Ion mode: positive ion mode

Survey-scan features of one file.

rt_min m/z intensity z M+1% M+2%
1.65 165.052 2.4e2 - - -
1.69 141.959 7.2e1 - - -
1.82 332.132 9.6e1 - - -
1.83 113.033 8.6e1 - - -
1.86 182.076 5.4e2 - - -
1.86 147.043 8.0e1 - - -
1.87 165.051 3.6e2 - - -
1.87 307.076 3.5e2 1 23 -
1.87 613.152 2.8e2 - - -
1.87 136.074 2.2e2 - - -
1.87 123.042 7.4e1 - - -
1.88 101.022 1.3e2 - - -
1.88 346.054 8.7e1 - - -
1.88 355.072 7.2e1 - - -
1.95 132.098 3.7e2 1 9 -
1.95 348.069 1.7e2 - - -
1.98 136.061 2.4e2 - - -
1.98 269.107 2.4e2 - - -
2.04 132.096 4.7e2 - - -
2.05 152.055 9.9e1 - - -
2.16 229.150 7.7e1 - - -
2.24 158.962 7.6e1 - - -
2.42 158.960 7.3e1 1 10 -
2.55 120.075 5.9e2 - - -
2.55 167.090 1.2e2 - - -
2.71 220.116 2.4e2 1 10 -
2.71 219.135 6.7e1 - - -
2.93 474.169 3.0e2 - - -
3.10 235.144 1.3e2 - - -
3.15 448.192 3.1e2 - - -
3.20 205.095 2.1e2 - - -
3.20 189.073 8.9e1 - - -
3.20 188.067 4.7e2 - - -
3.26 561.239 1.0e2 - - -
3.30 338.083 2.1e2 - - -
3.60 581.143 2.4e3 1 27 7
3.65 177.053 1.0e2 - - -
3.79 608.107 6.5e1 2 67 -
3.80 582.149 2.0e3 1 26 5
3.80 580.137 1.8e2 - - -
3.80 613.140 1.3e2 - - -
3.81 579.129 9.4e1 - - -
3.88 565.146 2.2e3 1 30 5
3.92 209.152 6.6e1 - - -
3.92 611.150 4.7e3 1 30 -
3.92 664.071 1.1e2 - - -
3.92 665.074 9.7e1 1 25 -
3.93 610.149 1.3e2 - - -
3.93 449.105 1.3e2 - - -
3.93 614.158 8.2e1 - - -
3.97 727.202 7.5e1 1 39 -
4.01 355.064 7.5e1 - - -
4.02 337.051 5.8e2 1 19 -
4.02 158.959 8.8e1 - - -
4.06 566.152 2.4e3 1 23 6
4.06 547.139 2.2e2 1 27 -
4.06 1129.295 1.1e2 1 53 -
4.06 1182.206 7.5e1 1 77 -
4.06 587.128 7.0e1 - - -
4.09 340.072 3.3e2 - - -
4.09 437.989 7.5e1 - - -
4.09 730.045 6.7e1 - - -
4.12 449.101 1.1e3 1 23 -
4.16 565.145 3.3e3 1 29 -
4.16 547.139 1.0e2 1 30 -
4.21 595.159 8.4e2 - - -
4.25 235.168 1.1e3 - - -
4.29 595.156 4.4e3 1 31 8
4.29 433.114 1.4e2 - - -
4.29 648.075 1.3e2 1 54 -
4.34 480.220 3.5e2 - - -
4.39 757.191 2.7e3 1 35 10
4.39 179.067 6.4e1 - - -
4.41 787.201 2.5e3 1 38 12
4.41 463.124 1.0e2 - - -
4.41 679.091 7.8e1 1 31 -
4.41 483.243 7.4e1 - - -
4.42 625.166 5.0e3 1 29 8
4.45 535.142 2.3e2 - - -
4.45 481.230 7.0e1 - - -
4.46 480.220 2.9e2 - - -
4.52 653.127 6.7e1 - - -
4.52 683.144 6.7e2 1 33 9
4.56 433.111 1.3e2 1 18 -
4.63 339.073 1.0e2 - - -
4.65 503.188 3.7e2 1 28 -
4.65 311.127 1.2e2 - - -
4.65 323.127 7.7e1 - - -
4.65 538.229 7.6e1 - - -
4.65 358.140 6.8e1 - - -
4.66 757.196 1.2e2 - - -
4.69 147.043 2.1e2 - - -
4.71 463.120 1.5e2 - - -
4.73 449.105 1.5e2 - - -
4.75 339.078 6.6e1 - - -
4.77 321.060 7.5e1 - - -
4.81 113.964 6.4e1 - - -
4.85 801.219 4.3e3 1 35 11
4.85 147.043 8.3e1 - - -
4.85 741.197 1.6e3 1 37 11
4.86 331.079 4.8e2 1 21 -
4.86 493.129 4.7e2 - - -
4.86 177.053 8.1e1 - - -
4.87 771.209 4.8e3 1 36 11
4.87 493.135 4.3e2 - - -
4.90 655.184 2.3e2 1 32 -
4.95 515.151 1.1e2 1 21 -
5.03 639.187 6.2e2 1 32 -
5.07 158.961 1.2e2 - - -
5.10 577.154 2.5e2 - - -
5.12 625.177 2.0e2 - - -
5.12 741.196 1.6e2 - - -
5.16 771.212 1.7e2 1 46 -
5.17 772.206 6.9e1 - - -
5.23 353.086 1.8e2 - - -
5.26 859.187 4.4e2 1 46 16
5.29 985.259 3.1e2 1 62 -
5.29 493.123 3.2e3 1 29 -
5.30 492.125 8.3e1 - - -
5.30 1039.175 6.4e1 - - -
5.33 463.120 1.3e2 - - -
5.50 831.224 1.8e2 1 37 12
5.50 113.965 7.1e1 - - -
5.51 493.133 2.7e2 - - -
5.53 689.202 2.6e2 1 47 -
5.53 719.212 2.6e2 1 40 12
5.53 515.154 8.3e1 - - -
5.54 515.144 7.3e1 - - -
5.56 130.968 6.5e1 - - -
5.63 659.189 7.6e1 - - -
5.67 801.214 1.8e2 1 47 -
5.72 689.202 2.9e2 1 36 10
5.78 411.037 1.4e2 - - -
5.83 557.161 8.4e1 1 45 -
5.93 158.961 1.1e2 - - -
6.13 689.205 8.9e1 1 41 -
6.33 158.961 1.2e2 - - -
6.38 557.162 1.5e2 1 38 -
6.40 761.225 3.4e2 1 39 13
6.82 130.966 7.0e1 - - -
6.87 158.961 1.4e2 - - -
6.93 141.960 6.9e1 - - -
7.08 527.151 9.1e1 1 36 -
7.11 331.078 2.5e2 - - -
7.11 351.212 1.3e2 - - -
7.11 710.363 1.2e2 1 58 -
7.11 276.202 7.6e1 - - -
7.12 293.208 2.1e2 - - -
7.12 364.134 1.3e2 - - -
7.20 195.136 9.9e1 - - -
7.20 275.197 3.4e2 - - -
7.21 364.131 1.4e2 1 22 -
7.21 266.057 6.5e1 - - -
7.32 158.961 1.4e2 - - -
7.37 128.951 6.5e1 - - -
7.39 130.966 6.4e1 - - -
7.43 141.959 7.3e1 - - -
7.52 295.226 1.7e2 - - -
7.52 277.216 1.1e2 - - -
7.52 714.389 1.0e2 1 63 -
7.52 266.057 6.9e1 - - -
7.52 307.085 6.5e1 - - -
7.53 195.134 1.2e2 - - -
7.64 366.148 6.5e1 - - -
7.65 295.223 1.8e2 - - -
7.65 277.216 1.3e2 1 25 -
7.66 195.137 1.2e2 - - -
7.66 353.227 1.0e2 - - -
7.75 161.130 1.1e2 - - -
7.76 179.141 1.4e2 - - -
7.90 141.958 8.0e1 - - -
8.23 141.959 7.8e1 - - -
8.39 141.958 6.7e1 - - -
8.48 141.960 7.6e1 - - -
8.49 113.964 7.6e1 - - -
8.86 141.958 7.2e1 - - -
8.96 388.178 7.5e1 - - -
9.00 418.221 9.2e1 1 22 -
9.19 432.236 1.5e2 - - -
9.23 113.964 8.1e1 1 16 -
9.23 387.178 3.5e2 - - -
9.53 113.964 7.2e1 - - -
9.54 141.960 7.5e1 - - -
9.65 141.960 6.6e1 - - -
10.01 141.961 6.8e1 - - -
10.13 353.269 7.5e1 - - -
10.27 113.965 6.7e1 - - -
10.32 518.320 1.4e2 - - -
10.39 518.326 1.3e2 - - -
10.43 730.279 8.8e1 1 47 -
10.43 659.366 7.0e1 - - -
10.44 699.351 8.2e1 1 40 -
10.44 497.309 7.9e1 - - -
10.44 353.267 2.2e2 - - -
10.44 694.397 8.6e1 1 42 -
10.54 476.271 1.2e2 - - -
10.54 141.961 6.9e1 - - -
10.60 518.322 3.9e2 1 30 -
10.70 353.267 1.8e2 - - -
10.70 694.405 8.0e1 - - -
